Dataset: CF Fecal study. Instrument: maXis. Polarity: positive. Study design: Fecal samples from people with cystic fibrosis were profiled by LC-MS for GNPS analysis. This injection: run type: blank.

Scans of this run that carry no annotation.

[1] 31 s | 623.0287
186.962	27
290.926	27
292.924	25
331.952	42
351.963	41
352.934	30
353.957	46
393.969	50
413.984	49
415.974	20
455.986	42
457.987	20
475.987	24
477.986	22
494.006	21
540.002	67
558.021	21
623.035	100

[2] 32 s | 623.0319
162.969	19
212.914	11
245.946	12
247.936	19
285.961	13
287.945	24
289.948	14
331.954	44
351.959	28
393.972	22
413.988	17
455.988	33
475.994	33
477.990	29
478.984	21
540.004	55
541.005	11
558.014	38
623.032	100

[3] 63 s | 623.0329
244.926	9
246.934	9
247.936	11
269.939	15
290.932	12
291.945	15
309.958	12
310.934	11
311.949	16
331.954	26
332.934	9
337.271	11
351.961	31
353.959	11
373.966	10
391.975	13
393.969	33
395.961	16
415.968	23
455.988	15
457.977	14
475.995	15
477.983	30
540.007	80
540.999	10
558.012	15
559.007	9
623.032	100

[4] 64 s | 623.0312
248.972	17
267.939	13
268.987	19
274.932	19
288.932	16
288.991	12
291.936	23
309.954	11
311.945	18
329.954	11
331.953	22
333.952	13
351.962	27
352.942	12
393.965	24
395.969	22
411.981	16
413.972	36
455.991	11
475.992	79
477.989	32
493.998	12
495.997	12
540.007	78
541.014	21
558.011	37
623.029	100

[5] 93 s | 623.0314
245.935	21
247.932	12
287.946	17
290.927	14
291.937	13
329.954	17
331.952	36
333.944	28
351.959	38
352.943	16
353.951	15
373.964	28
393.974	21
411.980	27
413.979	29
415.975	28
455.986	47
457.983	12
475.997	40
477.991	45
540.004	81
541.007	24
558.022	50
559.014	18
560.009	13
623.032	100

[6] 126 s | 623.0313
125.990	19
269.936	11
285.953	14
287.954	14
289.942	18
290.931	13
329.958	18
331.953	40
350.952	15
351.957	31
353.956	20
354.933	9
373.963	11
393.971	30
413.973	22
415.974	9
416.964	14
455.984	11
457.985	12
475.992	33
477.988	28
540.005	77
541.022	12
558.015	28
623.031	100

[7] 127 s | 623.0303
125.992	8
182.967	9
204.976	28
232.919	10
247.927	12
274.939	9
290.926	18
291.947	10
292.927	12
331.954	26
332.948	11
333.947	10
373.967	12
391.975	19
393.968	16
411.985	10
413.977	18
415.971	10
433.987	9
455.984	27
475.995	21
477.989	44
540.005	56
541.006	8
558.010	33
623.031	100

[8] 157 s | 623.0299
126.993	19
267.940	23
269.938	28
289.942	46
290.930	39
333.951	20
334.949	17
336.939	13
349.956	23
393.971	51
395.960	14
411.977	24
413.976	19
415.973	39
455.988	34
456.990	19
457.985	16
475.996	13
476.996	26
477.991	33
478.989	22
540.007	77
541.008	19
558.016	17
623.031	100

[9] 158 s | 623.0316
271.933	11
288.930	13
289.948	17
290.927	18
331.949	18
333.947	16
351.965	27
352.945	11
354.958	12
370.952	16
378.962	15
393.976	28
413.978	22
415.968	25
434.012	17
455.983	34
475.989	16
477.992	31
478.973	13
496.013	16
540.006	100
558.022	25
558.999	11
623.031	89

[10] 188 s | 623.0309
245.936	15
269.937	21
291.933	15
333.946	22
393.970	52
413.974	31
415.972	31
455.988	45
457.984	17
475.988	50
477.993	34
478.974	16
540.006	72
558.024	41
623.031	100

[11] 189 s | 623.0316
182.968	27
246.920	20
269.943	22
274.930	23
287.946	17
288.932	12
291.940	19
292.926	17
329.958	17
331.949	25
333.947	19
351.955	27
352.953	15
354.947	13
393.965	36
395.964	16
413.978	52
415.972	30
455.989	47
475.993	24
477.986	34
540.004	58
558.014	38
623.030	100

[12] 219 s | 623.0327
245.955	13
274.937	20
290.925	12
329.952	19
331.952	20
333.952	18
351.957	26
393.975	41
413.974	19
415.968	16
433.982	12
455.988	36
457.982	17
475.988	31
477.989	26
540.008	54
541.017	12
558.018	33
602.021	12
623.029	100

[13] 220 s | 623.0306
168.007	15
204.977	15
247.935	25
287.950	16
289.940	42
290.930	18
331.956	19
351.961	35
371.958	17
373.017	17
391.970	21
393.971	30
395.962	14
413.976	14
414.959	17
415.976	22
455.991	18
475.993	27
478.000	24
540.001	100
541.023	15
558.017	47
623.032	80

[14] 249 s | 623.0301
186.967	22
247.937	20
269.929	24
285.953	39
287.944	19
290.933	32
291.940	23
309.944	20
331.956	27
351.960	21
373.968	21
393.968	61
413.981	38
415.975	27
455.981	30
457.977	30
475.994	36
477.986	90
540.008	78
541.007	21
558.016	29
623.029	100

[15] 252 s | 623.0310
247.929	47
248.980	46
266.928	22
268.984	33
269.931	24
287.953	45
290.927	22
291.941	27
331.955	28
351.956	24
353.958	33
373.962	46
393.969	57
396.951	34
411.979	28
413.977	65
415.969	57
416.982	23
455.982	64
457.989	23
475.993	31
477.989	87
540.008	80
541.000	31
558.021	65
602.015	40
623.032	100

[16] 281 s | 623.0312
245.937	24
269.936	19
287.945	19
289.942	47
290.003	28
290.926	20
311.952	17
349.966	20
351.962	22
393.966	53
395.964	24
415.972	32
455.992	39
475.992	19
477.990	43
540.005	100
558.024	30
623.030	68

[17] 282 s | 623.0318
125.992	29
246.917	17
287.945	17
289.941	19
290.926	32
309.956	21
311.945	22
329.961	20
330.938	23
331.955	39
351.957	23
371.981	18
373.962	17
393.971	73
413.971	30
455.987	29
475.995	35
477.000	22
477.994	76
478.990	20
540.002	96
623.034	100

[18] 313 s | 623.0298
125.993	85
267.944	30
269.931	36
288.927	30
311.947	57
329.959	56
331.955	100
332.956	33
333.946	33
351.961	39
353.957	34
393.971	77
415.975	65
455.985	87
457.978	36
475.989	41
477.986	89
494.004	31
540.005	88
542.007	52
558.019	63
623.028	94

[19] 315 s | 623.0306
125.990	20
254.920	34
274.929	20
287.945	21
289.938	19
290.924	28
333.942	30
353.973	19
393.971	58
413.981	27
415.974	61
475.994	58
477.989	38
540.012	39
541.009	39
558.012	48
602.018	19
623.030	100

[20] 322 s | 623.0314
254.925	15
266.984	14
274.930	15
287.948	31
290.932	15
311.943	21
331.952	26
351.958	33
373.972	16
393.967	21
394.016	22
413.974	26
415.971	38
455.984	17
475.991	34
477.989	89
493.989	20
540.003	100
558.010	60
621.416	82
623.036	79

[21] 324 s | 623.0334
125.992	19
191.956	26
245.937	36
268.990	33
269.938	22
290.926	17
329.956	23
331.955	29
351.964	35
373.974	25
393.971	73
413.973	43
415.974	18
416.966	20
455.989	29
475.993	77
477.985	60
520.004	21
540.005	69
541.003	19
558.021	45
621.415	67
623.030	100

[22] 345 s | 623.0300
268.993	20
272.932	23
288.926	20
331.957	40
332.943	33
354.941	19
413.975	47
415.969	68
455.989	30
475.998	31
477.989	50
540.008	90
558.016	37
597.540	31
623.030	100

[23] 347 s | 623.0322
290.985	16
330.952	15
337.268	17
349.954	21
351.960	28
353.956	20
373.966	17
393.973	41
413.979	36
415.969	19
437.193	30
455.985	25
475.997	35
477.992	42
540.009	53
558.014	38
623.031	100

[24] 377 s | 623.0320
125.993	39
245.937	29
289.940	25
331.960	29
351.956	50
413.973	53
437.975	26
455.987	33
457.980	38
477.988	33
478.981	30
540.007	69
558.016	72
623.026	100

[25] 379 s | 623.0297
125.991	22
245.944	13
286.944	25
289.941	25
309.955	13
351.957	15
393.973	23
411.984	19
413.973	23
415.980	22
475.997	20
477.983	28
478.991	14
539.236	13
540.006	50
558.008	26
623.026	100

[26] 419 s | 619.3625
289.939	51
291.938	40
332.934	39
351.959	39
385.077	72
393.976	60
413.974	77
415.974	73
477.988	100
540.009	95
558.025	75
619.370	76

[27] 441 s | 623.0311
204.978	40
269.935	34
274.927	43
289.944	38
310.947	51
393.968	27
395.966	43
415.980	27
455.987	38
457.993	36
477.988	91
540.003	99
623.036	100

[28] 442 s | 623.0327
291.936	47
331.958	35
349.964	46
351.955	76
352.940	28
391.987	41
393.970	64
395.963	30
413.973	46
415.967	56
455.988	68
475.991	63
477.989	56
540.007	100
558.018	63
623.029	97

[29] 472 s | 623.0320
125.990	27
289.938	31
291.938	32
331.956	35
349.965	27
373.959	27
393.964	58
413.970	55
455.974	36
475.987	76
477.983	42
540.002	48
558.012	50
602.025	32
623.025	100

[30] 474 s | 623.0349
245.935	57
287.944	41
331.957	61
332.954	46
351.956	37
353.962	32
393.973	55
413.974	39
475.995	58
477.998	32
540.009	100
558.019	62
623.033	79

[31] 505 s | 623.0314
331.951	47
349.976	28
351.954	30
393.972	61
413.977	33
415.972	31
477.987	44
493.998	30
540.001	48
558.024	35
623.031	100

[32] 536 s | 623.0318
269.936	33
289.938	23
331.954	41
393.965	29
413.967	49
455.980	32
457.977	25
475.996	51
477.992	51
540.007	67
558.009	64
623.032	100

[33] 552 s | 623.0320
270.001	41
290.005	42
331.954	73
349.961	45
373.980	52
393.967	78
411.974	42
455.988	76
457.986	42
475.991	50
477.975	42
540.002	96
623.029	100

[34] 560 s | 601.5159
379.281	5
598.447	7
599.492	5
601.519	100

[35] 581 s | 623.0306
152.083	26
455.988	47
475.993	37
477.989	38
540.006	55
623.028	100

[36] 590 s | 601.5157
297.277	5
299.285	6
601.513	100

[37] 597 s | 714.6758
184.073	12
242.130	8
242.284	100
243.292	11
244.289	9
306.278	72
307.278	11
308.293	10
313.274	11
339.286	6
714.681	8

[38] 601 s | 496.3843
209.101	5
270.277	5
494.564	42
496.385	100

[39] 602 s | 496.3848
165.092	4
256.265	2
476.409	2
494.565	20
496.385	100

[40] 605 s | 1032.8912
496.382	6
560.500	100
561.206	4
561.503	43
562.506	11

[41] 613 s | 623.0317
148.057	47
149.079	55
152.079	75
153.083	26
475.997	26
540.011	65
605.503	25
619.520	61
620.421	35
620.521	32
623.029	100

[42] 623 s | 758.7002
124.999	4
184.073	100
185.075	7
207.102	10
286.311	22
287.312	7
320.290	5
474.400	3
495.378	3
756.683	3
758.707	4

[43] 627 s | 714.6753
184.073	10
240.112	5
242.283	100
243.288	31
306.279	34
308.293	21
313.271	6

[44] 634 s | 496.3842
121.104	5
269.246	7
270.274	8
494.563	90
496.383	100

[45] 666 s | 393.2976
149.026	3
393.297	100

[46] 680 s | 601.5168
123.117	1
133.102	1
135.118	1
298.280	2
303.234	1
319.258	1
598.485	4
599.500	33
601.517	100

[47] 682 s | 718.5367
140.085	5
143.079	12
144.075	12
184.075	19
282.276	22
306.278	14
308.294	100
308.346	8
309.298	24
310.305	6

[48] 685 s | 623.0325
236.236	41
237.237	13
238.249	10
250.251	16
252.268	19
253.272	10
263.262	9
264.267	66
265.271	23
268.257	9
282.277	8
283.281	8
293.251	28
540.010	32
558.028	12
602.586	9
604.602	100
605.523	10
605.606	49
606.609	17
619.358	11
619.484	19
619.605	13
620.471	11
621.406	9
623.032	20

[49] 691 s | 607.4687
155.109	5
264.266	8
265.260	8
279.232	10
309.244	7
323.254	10
324.286	6
587.499	6
604.521	11
605.511	100
607.474	20

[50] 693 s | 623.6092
236.238	37
237.237	13
248.975	8
250.254	21
252.271	13
254.243	6
262.260	8
264.268	69
265.274	12
282.274	14
293.252	8
329.962	6
331.956	6
351.962	5
393.971	10
415.966	9
477.985	8
540.010	8
558.017	8
586.593	8
603.593	9
604.602	65
605.523	8
605.605	24
620.374	7
620.482	5
621.485	8
622.028	100

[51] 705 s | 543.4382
95.083	5
145.103	10
253.193	10
256.262	35
266.254	9
266.284	10
284.294	46
285.302	8
302.307	8
317.237	8
504.502	6
505.514	7
522.527	38
523.525	38
524.522	9
540.536	29
541.462	15
541.539	31
543.438	100
